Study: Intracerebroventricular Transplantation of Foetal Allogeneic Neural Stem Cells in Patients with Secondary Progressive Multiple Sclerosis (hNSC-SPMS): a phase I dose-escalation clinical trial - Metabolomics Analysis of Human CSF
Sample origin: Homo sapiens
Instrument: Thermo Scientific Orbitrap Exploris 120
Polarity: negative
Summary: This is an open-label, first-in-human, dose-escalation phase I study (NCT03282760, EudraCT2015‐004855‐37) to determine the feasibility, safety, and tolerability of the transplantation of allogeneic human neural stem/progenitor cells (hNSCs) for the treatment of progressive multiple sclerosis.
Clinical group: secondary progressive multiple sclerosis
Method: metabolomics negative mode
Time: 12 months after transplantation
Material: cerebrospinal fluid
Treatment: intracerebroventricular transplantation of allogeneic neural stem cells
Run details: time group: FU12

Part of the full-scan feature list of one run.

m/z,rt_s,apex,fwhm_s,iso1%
94.9806,10,1.1e5,4,-
91.0221,12,8.8e4,3,-
124.0404,13,7.1e4,8,-
94.9806,15,1.1e5,6,-
172.9942,19,1.3e5,7,-
91.0221,19,8.5e4,5,-
126.9051,20,1.1e5,21,-
94.9806,21,9.8e4,4,-
121.0296,22,6.4e4,6,-
115.0401,24,1.0e5,27,-
84.9907,24,9.0e4,14,-
94.9806,25,9.5e4,1,-
172.9942,26,1.2e5,6,-
91.0221,26,7.4e4,2,-
116.9725,29,1.1e5,24,-
121.0295,32,7.2e4,15,-
325.0654,33,1.4e5,2,-
627.2073,33,7.3e4,3,57
216.8538,33,1.7e5,1,-
285.0729,33,5.3e5,5,17
302.0518,33,1.4e5,4,17
403.0086,33,1.3e5,2,-
432.1260,33,9.0e4,4,32
521.6427,33,7.2e4,3,-
260.0776,33,2.5e5,5,16
272.9344,33,1.0e5,2,-
291.9446,33,6.6e4,2,-
184.9548,34,1.0e6,2,5
98.9559,34,3.1e5,1,-
185.9550,34,1.2e5,2,-
271.0573,34,9.2e4,4,-
401.0507,34,2.4e5,3,-
157.1234,34,1.2e5,29,-
91.0221,34,9.1e4,8,-
425.0030,34,7.9e4,2,-
686.9142,34,7.4e4,1,-
439.9631,34,7.0e4,2,-
358.5369,34,6.6e4,4,-
290.9451,34,7.6e5,2,-
289.0678,34,1.6e5,5,-
215.5593,34,1.5e5,3,-
330.9380,34,1.3e5,2,-
124.0404,34,9.2e4,21,-
256.9395,34,7.7e4,2,-
174.9545,34,6.8e4,3,-
464.8563,34,6.7e4,2,-
100.9337,34,6.3e4,2,-
196.8853,34,2.8e5,2,-
314.9269,34,2.4e5,2,-
536.9338,34,2.2e5,2,19
234.9758,34,1.8e5,3,-
203.9473,34,1.8e5,3,-
304.0867,34,1.8e5,3,-
140.9649,34,1.1e5,2,-
404.9284,34,1.1e5,2,-
368.8843,34,9.8e4,2,-
258.9945,34,8.5e4,3,-
247.4380,34,6.4e4,1,-
240.9336,34,6.1e4,2,-
438.9665,35,9.6e5,2,10
307.9584,35,5.8e5,3,20
435.0451,35,5.1e5,4,-
310.9691,35,3.3e5,3,-
310.9535,35,3.3e5,2,12
328.9426,35,3.1e5,2,-
273.0103,35,2.7e5,3,-
213.0017,35,2.7e5,3,9
494.8861,35,2.7e5,2,18
293.9428,35,2.2e5,3,17
116.9492,35,1.8e5,2,-
240.8958,35,1.7e5,2,-
158.9598,35,1.7e5,2,-
160.9390,35,1.4e5,2,-
460.9485,35,1.3e5,3,-
296.9379,35,1.2e5,2,-
316.9223,35,1.0e5,2,-
88.9543,35,9.8e4,2,-
551.0301,35,9.5e4,2,-
279.9371,35,9.5e4,4,-
118.9421,35,9.1e4,2,-
305.0687,35,8.9e4,3,-
118.9447,35,8.6e4,2,-
390.9130,35,8.5e4,2,-
592.8535,35,7.2e4,2,-
498.8777,35,6.9e4,1,-
376.0897,35,6.8e4,2,-
248.4389,35,6.7e4,2,-
258.9281,35,6.6e4,2,-
162.9345,35,6.6e4,2,-
168.9111,35,6.4e4,2,-
400.8265,35,6.3e4,2,-
178.9507,35,6.2e4,2,-
344.9067,35,1.2e6,2,6
288.9875,35,1.1e6,3,-
247.9371,35,5.8e5,2,14
98.9559,35,5.0e5,1,-
274.9722,35,2.9e5,3,11
250.9324,35,2.0e5,2,-
366.8887,35,1.8e5,3,-
326.9341,35,1.8e5,3,-
405.0286,35,1.3e5,3,-
168.9993,35,1.3e5,3,-
444.8698,35,1.2e5,2,-
206.9427,35,1.1e5,2,-
242.8914,35,1.1e5,2,-
476.9133,35,1.1e5,2,-
345.9045,35,1.1e5,2,-
254.9493,35,1.0e5,3,-
257.9305,35,8.2e4,2,-
130.9649,35,8.1e4,2,-
558.9157,35,8.1e4,3,-
594.8489,35,7.9e4,2,-
461.1462,35,7.7e4,3,-
247.4413,35,7.6e4,2,-
348.8996,35,7.2e4,2,-
630.9933,35,7.0e4,2,-
362.8801,35,5.9e4,2,-
194.9275,35,1.1e6,3,-
101.0244,35,4.1e5,3,-
442.8743,35,2.9e5,2,-
406.9924,35,1.4e5,2,-
196.9231,35,1.0e5,3,-
538.9290,35,9.7e4,2,-
236.0234,35,6.6e4,4,-
248.9785,35,2.2e5,2,-
304.8980,35,2.0e5,1,-
348.8144,35,6.8e4,2,-
135.8948,36,4.0e5,2,-
254.9816,36,3.2e5,4,-
78.9591,36,1.6e5,5,-
192.9584,36,1.6e5,1,-
420.9938,36,1.4e5,4,-
98.9643,36,1.1e5,4,-
178.9429,36,1.0e5,1,-
137.8919,36,9.9e4,4,-
136.8917,36,1.2e6,2,-
286.9088,36,7.0e5,3,-
237.0074,36,6.6e5,5,-
161.0456,36,6.5e5,4,-
133.0143,36,5.1e5,3,-
264.9433,36,4.5e5,2,-
154.9188,36,4.2e5,3,-
264.9055,36,3.1e5,4,-
216.9094,36,3.1e5,4,-
210.0286,36,2.4e5,4,-
180.9004,36,2.3e5,3,-
599.1942,36,2.0e5,5,-
189.0041,36,1.8e5,3,-
132.9002,36,1.6e5,2,-
266.9016,36,1.6e5,3,-
266.9404,36,1.5e5,2,-
174.0409,36,1.5e5,3,-
182.8977,36,1.5e5,3,-
188.0564,36,1.4e5,2,-
220.9157,36,1.3e5,4,-
207.0145,36,1.1e5,3,-
217.0162,36,1.1e5,3,-
242.0669,36,1.1e5,2,-
261.0728,36,8.9e4,2,-
143.0350,36,6.9e4,9,-
85.0295,36,9.6e5,3,-
188.8565,36,6.0e5,2,-
205.0353,36,5.4e5,3,-
202.0722,36,4.6e5,3,-
130.9986,36,2.8e5,2,-
294.9935,36,1.4e5,5,-
97.9595,36,1.1e5,3,-
176.9812,36,9.1e4,2,-
448.7625,36,8.7e4,2,-
140.9665,36,8.6e4,4,-
318.7257,36,8.5e4,1,-
436.0484,36,7.7e4,4,-
158.9391,36,7.1e4,2,-
178.9051,37,7.2e5,4,-
481.6596,37,3.2e5,5,37
206.8605,37,2.7e5,3,-
180.9025,37,2.2e5,3,-
259.0224,37,2.2e5,4,-
285.9112,37,1.9e5,3,-
154.9986,37,1.7e5,3,-
204.0335,37,1.3e5,2,-
233.0474,37,1.3e5,1,-
304.9411,37,1.3e5,3,-
296.7055,37,1.2e5,1,-
199.0192,37,1.1e5,3,-
201.0708,37,1.0e5,2,-
177.0406,37,9.9e4,2,-
283.9140,37,4.7e5,3,-
132.9368,37,3.3e5,1,-
195.8109,37,2.4e5,3,-
208.9858,37,1.9e5,2,-
208.8574,37,1.7e5,3,-
572.1125,37,1.5e5,3,-
292.7122,37,1.5e5,2,-
294.7083,37,1.5e5,2,-
156.9158,37,1.5e5,2,-
72.9931,37,1.4e5,2,-
236.0677,37,1.3e5,3,-
99.0088,37,1.2e5,3,-
290.7156,37,1.0e5,2,-
